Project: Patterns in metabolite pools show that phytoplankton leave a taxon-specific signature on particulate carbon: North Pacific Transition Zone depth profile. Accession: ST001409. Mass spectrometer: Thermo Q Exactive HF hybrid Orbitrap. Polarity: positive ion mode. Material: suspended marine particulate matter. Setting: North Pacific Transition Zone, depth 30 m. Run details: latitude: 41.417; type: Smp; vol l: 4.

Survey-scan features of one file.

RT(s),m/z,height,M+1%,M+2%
712,329.193,5.3e4,-,-
713,152.082,9.6e4,-,-
713,136.589,7.4e4,-,-
713,82.066,6.8e4,-,-
713,172.097,6.4e4,-,-
713,244.118,6.2e4,-,-
713,472.266,4.7e4,-,-
713,362.094,4.3e4,-,-
714,315.159,3.2e5,33,-
714,69.034,2.7e5,-,-
714,128.071,2.1e5,-,-
714,121.032,1.8e5,-,-
714,129.102,1.8e5,-,-
714,354.051,1.5e5,-,-
714,189.123,1.2e5,-,-
714,130.123,6.6e4,-,-
715,292.036,1.4e5,-,-
715,244.166,1.2e5,-,-
715,248.095,8.1e4,-,-
715,105.068,5.1e4,-,-
716,361.183,2.5e5,19,-
716,222.080,9.9e4,-,-
716,82.946,7.2e4,-,-
716,68.050,6.8e4,-,-
716,286.113,5.1e4,-,-
717,80.948,1.8e5,-,-
717,286.092,1.1e5,-,-
717,272.970,8.7e4,-,-
717,128.954,7.7e4,-,-
717,233.113,4.8e4,-,-
718,124.040,7.9e4,-,-
718,119.058,6.1e4,-,-
719,294.033,5.9e4,-,-
719,100.051,5.0e4,-,-
720,243.036,4.1e5,7,10
720,329.149,1.0e5,-,-
720,203.114,7.1e4,-,-
721,266.124,2.4e5,12,-
721,233.124,1.0e5,-,-
721,126.078,5.0e4,-,-
721,145.061,3.2e5,-,-
721,178.071,1.2e5,-,-
721,100.040,5.6e4,-,-
721,265.017,5.2e4,-,-
721,225.016,5.1e4,-,-
721,163.071,5.0e4,-,-
721,226.050,4.8e4,-,-
722,361.102,1.4e5,-,-
722,219.098,1.1e5,-,-
722,277.039,4.9e4,-,-
722,242.982,4.7e4,-,-
723,60.045,1.9e5,-,-
723,356.030,5.7e4,-,-
723,118.050,4.4e4,-,-
723,421.186,4.4e4,-,-
723,339.621,4.4e4,-,-
724,150.014,4.5e5,-,-
724,210.097,4.4e5,7,-
724,445.165,2.7e5,19,-
724,261.108,1.9e5,-,-
724,236.073,1.4e5,-,-
724,664.117,1.1e5,-,-
724,405.200,8.9e4,-,-
724,271.021,6.6e4,-,-
724,256.085,6.4e4,-,-
724,296.113,6.0e4,-,-
725,166.063,4.6e5,-,-
725,232.079,8.3e4,-,-
726,338.182,4.4e5,14,-
726,88.040,3.4e5,-,-
726,260.055,1.2e5,-,-
726,311.124,6.6e4,-,-
726,282.037,4.4e4,-,-
726,206.109,4.3e4,-,-
727,365.106,2.8e5,13,-
727,126.103,1.7e5,-,-
727,310.176,1.6e5,-,-
727,156.042,1.3e5,-,-
727,129.077,6.2e4,-,-
727,310.066,5.4e4,-,-
728,250.051,4.2e5,-,-
728,238.135,1.9e5,24,-
728,288.084,1.6e5,-,-
728,359.148,1.3e5,-,-
728,349.209,5.2e4,-,-
729,120.066,3.8e5,-,-
729,423.183,2.4e5,22,-
729,457.244,1.8e5,-,-
729,326.020,1.8e5,-,-
729,150.076,1.2e5,-,-
729,475.263,1.0e5,-,-
729,322.155,1.0e5,-,-
729,237.066,8.6e4,-,-
729,187.065,7.8e4,-,-
729,576.194,7.0e4,-,-
729,229.129,6.4e4,-,-
729,120.003,6.1e4,-,-
729,252.027,5.9e4,-,-
729,313.996,4.3e4,-,-
730,196.040,2.3e5,-,-
730,230.045,2.2e5,-,-
730,158.077,6.3e4,-,-
730,738.246,5.8e4,-,-
731,117.066,4.6e5,-,-
731,64.016,4.4e5,-,-
731,105.043,1.5e5,-,-
731,449.133,1.1e5,-,-
731,247.153,8.2e4,-,-
732,217.068,3.5e5,-,-
732,249.090,2.5e5,-,-
732,260.027,2.1e5,-,-
732,458.249,8.0e4,-,-
732,290.146,7.9e4,-,-
732,175.119,6.2e4,-,-
732,157.170,6.1e4,-,-
732,195.003,6.0e4,-,-
732,88.051,5.8e4,-,-
732,471.115,5.6e4,-,-
732,283.282,5.6e4,-,-
732,258.095,5.6e4,-,-
733,305.171,2.6e5,15,-
733,527.159,1.9e5,20,-
733,427.151,1.5e5,20,-
733,291.069,1.5e5,-,-
733,320.127,8.5e4,-,-
733,92.071,8.1e4,-,-
733,247.129,6.1e4,-,-
733,198.052,5.7e4,-,-
733,246.080,5.6e4,-,-
733,431.119,4.3e4,-,-
734,303.177,1.4e5,-,-
734,374.215,1.3e5,-,-
734,585.109,5.6e4,-,-
734,642.121,5.3e4,-,-
735,347.204,1.5e5,-,-
735,637.136,6.7e4,-,-
735,187.108,5.7e4,-,-
735,152.038,4.3e4,-,-
735,177.123,2.6e5,-,-
735,149.023,2.4e5,-,-
735,164.092,4.9e4,-,-
737,198.085,4.2e5,8,-
737,116.071,3.0e5,-,-
737,352.059,1.5e5,-,-
737,198.043,1.3e5,-,-
737,294.148,1.3e5,-,-
737,280.151,1.2e5,-,-
737,355.060,9.5e4,-,-
737,200.103,6.6e4,-,-
737,190.050,5.1e4,-,-
737,225.043,4.8e4,-,-
737,115.087,4.7e4,-,-
738,136.062,4.1e5,7,-
738,141.047,2.2e5,-,-
738,240.132,6.7e4,-,-
738,722.101,6.0e4,-,-
738,140.118,5.5e4,-,-
739,375.038,4.5e5,12,-
739,559.295,3.4e5,22,-
739,113.071,3.3e5,-,-
739,164.074,2.8e5,15,-
739,333.188,2.4e5,13,-
739,349.124,2.2e5,17,-
739,392.034,2.0e5,-,-
739,522.203,1.5e5,23,-
739,219.153,1.2e5,-,-
739,429.238,1.2e5,-,-
739,89.071,1.1e5,-,-
739,431.033,8.3e4,-,-
739,700.119,7.4e4,-,-
739,427.044,7.4e4,-,-
739,569.282,7.0e4,-,-
739,290.135,6.8e4,-,-
739,586.126,6.0e4,-,-
739,695.134,5.3e4,-,-
739,432.030,5.3e4,-,-
739,563.147,4.6e4,-,-
739,279.101,4.3e4,-,-
740,397.019,1.2e5,-,-
740,426.048,1.1e5,-,-
740,157.061,1.0e5,-,-
740,250.094,9.3e4,-,-
740,581.141,8.5e4,-,-
740,205.118,5.6e4,-,-
742,191.139,1.5e5,-,-
742,102.067,1.0e5,-,-
742,128.954,7.7e4,-,-
742,230.140,6.3e4,-,-
743,62.982,4.5e4,-,-
745,199.044,9.8e4,-,-
745,276.119,7.3e4,-,-
745,105.066,6.4e4,-,-
746,212.053,1.1e5,-,-
746,173.056,6.3e4,-,-
748,190.071,3.4e5,-,-
748,166.086,1.7e5,-,-
748,320.156,9.5e4,-,-
748,435.104,7.3e4,-,-
749,588.233,2.8e5,-,-
749,276.196,2.1e5,-,-
